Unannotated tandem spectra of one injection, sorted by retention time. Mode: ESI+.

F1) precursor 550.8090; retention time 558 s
548.014 20
547.381 19
530.521 18
481.273 22
417.241 18
352.382 18
324.989 26
312.991 18
299.351 38
298.345 100
297.320 18
296.331 18
257.272 20
171.079 23

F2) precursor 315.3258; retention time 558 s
313.241 72
313.192 100
311.328 62
306.994 84
303.060 79
282.933 69
257.157 69
245.056 69
213.956 72
186.130 52
177.025 78
152.969 79
132.078 76
120.072 67

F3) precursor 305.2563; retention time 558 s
303.281 35
303.184 100
303.121 80
247.132 63
233.089 73
189.096 100
128.953 59

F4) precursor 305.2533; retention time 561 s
303.185 87
303.105 87
276.060 82
263.178 11
259.117 100
247.163 67
222.889 56
122.023 76
87.096 24

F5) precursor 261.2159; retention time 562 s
259.108 90
259.079 100
243.089 43
204.132 55
202.129 43
175.056 92
162.801 88
155.966 90

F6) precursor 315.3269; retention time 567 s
313.368 83
313.252 50
313.228 98
313.200 91
313.157 83
299.368 57
293.077 85
214.871 100
207.156 46
185.100 72
159.948 72
122.091 83

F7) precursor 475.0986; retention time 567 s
473.344 47
472.341 33
472.249 33
406.954 40
404.961 29
404.904 28
338.970 26
338.342 28
270.977 100
270.021 28
268.731 33
230.067 33
200.945 28
135.000 24

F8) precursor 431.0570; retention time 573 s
429.315 12
428.802 8
375.315 10
375.223 10
362.922 8
341.206 9
336.313 8
255.927 10
227.971 9
226.950 100
209.082 11
158.960 8
143.131 8
91.942 8

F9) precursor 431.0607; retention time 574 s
429.325 15
429.273 13
429.161 9
410.433 8
389.196 12
379.309 10
363.912 8
320.866 9
294.940 10
226.950 100
222.177 9
222.038 10
212.985 10
189.063 12

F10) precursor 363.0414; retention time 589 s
361.229 22
361.145 19
347.167 11
305.158 10
276.080 15
228.951 10
227.950 21
226.979 13
226.948 100
223.216 12
196.148 16
160.144 10
158.963 60
113.059 10

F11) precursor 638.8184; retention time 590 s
636.933 40
636.112 46
635.105 39
499.898 44
430.914 71
383.738 32
312.295 41
311.290 75
283.296 40
283.261 100
255.268 39
229.081 41
226.944 52
107.043 37

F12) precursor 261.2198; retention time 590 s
259.172 54
259.128 52
259.072 100
225.759 16
222.910 32
187.054 53
130.999 61

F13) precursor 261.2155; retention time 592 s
259.078 100
246.857 96
217.134 74
202.982 60
194.827 72
168.104 13
165.145 87
132.074 94
110.856 62
107.963 91
107.848 45

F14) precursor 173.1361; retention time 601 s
171.155 31
160.114 80
158.965 56
146.101 96
134.126 80
130.035 100
123.987 63
121.970 87
98.866 24
80.008 50

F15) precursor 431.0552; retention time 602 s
429.316 38
428.362 31
428.296 37
320.863 57
265.139 24
228.973 28
228.952 49
226.947 100
213.005 53
174.112 56
158.960 40

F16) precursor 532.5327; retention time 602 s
530.323 44
529.834 47
529.660 43
529.427 92
525.880 42
521.854 51
489.001 43
462.870 47
445.901 100
409.188 59
361.132 41
331.895 48
281.050 52
259.912 44

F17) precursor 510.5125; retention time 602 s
508.369 70
508.324 57
507.322 64
499.858 100
486.803 71
474.315 68
462.840 61
446.888 64
443.295 59
427.267 70
374.977 68
362.926 68
305.970 71
174.940 82

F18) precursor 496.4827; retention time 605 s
494.978 88
494.799 100
494.569 70
494.281 88
458.292 68
430.786 84
387.126 72
362.927 86
342.019 63
326.181 97
296.877 68
266.166 61
226.954 82
203.964 81

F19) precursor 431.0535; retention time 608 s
429.375 12
429.338 14
428.312 12
397.805 17
367.234 16
366.049 10
303.074 14
227.952 15
226.949 100
158.963 15
151.065 13
150.994 13
144.020 17
140.850 14

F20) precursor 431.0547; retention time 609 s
429.365 15
429.318 16
429.286 16
428.724 13
365.178 16
362.930 16
361.177 16
267.044 12
228.949 15
227.957 17
226.983 24
226.951 100
187.237 15
90.975 16

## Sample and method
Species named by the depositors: Homo sapiens
Instrument: maXis
Dataset: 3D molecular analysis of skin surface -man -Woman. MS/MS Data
